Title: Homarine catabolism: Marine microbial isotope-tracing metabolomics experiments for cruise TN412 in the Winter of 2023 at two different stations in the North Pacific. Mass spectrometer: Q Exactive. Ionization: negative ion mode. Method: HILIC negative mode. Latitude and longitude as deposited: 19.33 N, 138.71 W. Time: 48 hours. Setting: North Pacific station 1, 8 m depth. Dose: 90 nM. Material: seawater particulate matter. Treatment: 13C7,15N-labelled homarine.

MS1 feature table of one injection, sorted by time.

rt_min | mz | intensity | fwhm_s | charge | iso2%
0.44 | 91.021 | 2.0e5 | 118 | - | -
0.44 | 96.008 | 4.1e4 | 16 | - | -
0.50 | 180.926 | 3.5e4 | 7 | - | -
0.52 | 473.283 | 6.0e4 | 66 | - | -
0.53 | 284.268 | 1.3e5 | 28 | - | -
0.53 | 211.277 | 5.6e4 | 19 | - | -
0.53 | 283.630 | 4.5e4 | 15 | - | -
0.55 | 802.738 | 6.8e4 | 18 | - | -
0.56 | 170.996 | 4.0e4 | 18 | - | -
0.58 | 80.916 | 5.2e4 | 14 | - | -
0.58 | 89.023 | 4.4e4 | 11 | - | -
0.59 | 83.024 | 1.4e5 | 13 | - | -
0.61 | 633.295 | 3.4e4 | 9 | - | -
0.62 | 61.036 | 8.6e4 | 65 | - | -
0.64 | 293.176 | 5.6e4 | 11 | - | -
0.64 | 101.980 | 4.6e4 | 6 | - | -
0.65 | 115.003 | 5.0e4 | 23 | - | -
0.67 | 106.040 | 1.8e5 | 6 | - | -
0.67 | 115.039 | 6.5e4 | 78 | - | -
0.69 | 133.032 | 4.4e4 | 7 | - | -
0.70 | 167.960 | 4.5e4 | 17 | - | -
0.72 | 101.988 | 4.2e4 | 11 | - | -
0.73 | 61.027 | 8.4e4 | 18 | - | -
0.75 | 507.836 | 5.0e4 | 19 | - | -
0.75 | 250.037 | 3.7e4 | 8 | - | -
0.76 | 141.001 | 1.2e5 | 35 | - | -
0.76 | 154.087 | 7.2e4 | 29 | - | -
0.76 | 283.638 | 6.1e4 | 212 | - | -
0.78 | 683.441 | 7.1e4 | 17 | - | -
0.78 | 212.877 | 6.7e4 | 51 | - | -
0.78 | 211.277 | 5.3e4 | 41 | - | -
0.80 | 129.055 | 4.9e4 | 8 | - | -
0.83 | 116.933 | 4.0e4 | 9 | - | -
0.83 | 112.985 | 3.7e4 | 9 | - | -
0.84 | 61.027 | 7.5e4 | 5 | - | -
0.84 | 417.976 | 4.4e4 | 35 | - | -
0.84 | 825.727 | 3.8e4 | 8 | - | -
0.87 | 101.980 | 5.5e4 | 41 | - | -
0.87 | 95.979 | 4.6e4 | 30 | - | -
0.89 | 157.012 | 4.3e4 | 7 | - | -
0.89 | 732.094 | 4.3e4 | 12 | - | -
0.89 | 111.019 | 4.2e4 | 8 | - | -
0.89 | 80.916 | 4.2e4 | 4 | - | -
0.90 | 272.019 | 7.7e4 | 100 | - | -
0.90 | 844.722 | 5.8e4 | 20 | - | -
0.90 | 102.989 | 3.4e4 | 8 | - | -
0.93 | 87.008 | 4.0e4 | 9 | - | -
0.93 | 601.807 | 2.9e4 | 8 | - | -
0.97 | 109.040 | 4.9e4 | 10 | - | -
0.98 | 61.027 | 7.2e4 | 16 | - | -
0.98 | 238.128 | 4.2e4 | 10 | - | -
0.98 | 100.039 | 2.6e4 | 5 | - | -
1.00 | 250.037 | 4.3e4 | 25 | - | -
1.01 | 123.970 | 3.7e4 | 11 | - | -
1.03 | 124.026 | 2.9e4 | 9 | - | -
1.06 | 71.013 | 6.4e4 | 55 | - | -
1.06 | 101.023 | 5.2e4 | 21 | - | -
1.09 | 199.170 | 5.0e4 | 34 | - | -
1.12 | 221.154 | 3.4e4 | 8 | - | -
1.14 | 791.740 | 6.0e4 | 18 | - | -
1.14 | 93.017 | 3.9e4 | 11 | - | -
1.15 | 61.017 | 1.1e5 | 8 | - | -
1.15 | 227.037 | 4.5e4 | 11 | - | -
1.15 | 336.901 | 4.2e4 | 6 | - | -
1.15 | 124.971 | 3.1e4 | 7 | - | -
1.21 | 61.027 | 7.7e4 | 25 | - | -
1.21 | 165.040 | 6.8e4 | 9 | - | -
1.23 | 210.059 | 2.1e5 | 25 | - | -
1.23 | 212.132 | 7.9e4 | 81 | - | -
1.23 | 311.169 | 7.6e4 | 31 | - | -
1.23 | 109.040 | 6.6e4 | 17 | - | -
1.23 | 99.044 | 5.2e4 | 20 | - | -
1.23 | 91.029 | 4.2e4 | 7 | - | -
1.24 | 141.000 | 1.5e5 | 38 | - | -
1.24 | 148.112 | 6.3e4 | 42 | - | -
1.24 | 80.916 | 3.7e4 | 15 | - | -
1.26 | 61.002 | 1.9e5 | 6 | - | -
1.26 | 212.018 | 6.5e4 | 38 | - | -
1.26 | 116.934 | 4.2e4 | 16 | - | -
1.27 | 112.985 | 3.9e4 | 10 | - | -
1.27 | 87.008 | 3.1e4 | 28 | - | -
1.29 | 283.629 | 5.1e4 | 16 | - | -
1.30 | 426.968 | 1.3e5 | 11 | - | -
1.30 | 265.148 | 1.2e5 | 12 | - | -
1.30 | 148.025 | 5.2e4 | 14 | - | -
1.30 | 112.998 | 4.2e4 | 5 | - | -
1.30 | 123.970 | 3.6e4 | 5 | - | -
1.32 | 297.153 | 9.4e4 | 12 | - | -
1.32 | 230.936 | 4.6e4 | 12 | - | -
1.35 | 365.061 | 9.3e4 | 11 | - | -
1.35 | 453.851 | 5.6e4 | 7 | - | -
1.35 | 206.163 | 3.8e4 | 13 | - | -
1.37 | 417.023 | 3.3e4 | 6 | - | -
1.38 | 83.024 | 2.1e5 | 5 | - | -
1.38 | 301.048 | 1.6e5 | 7 | - | -
1.38 | 315.064 | 1.2e5 | 8 | - | -
1.41 | 287.033 | 8.9e4 | 6 | - | -
1.43 | 227.202 | 1.5e5 | 15 | - | -
1.44 | 227.028 | 4.2e4 | 5 | - | -
1.44 | 78.918 | 3.2e4 | 8 | - | -
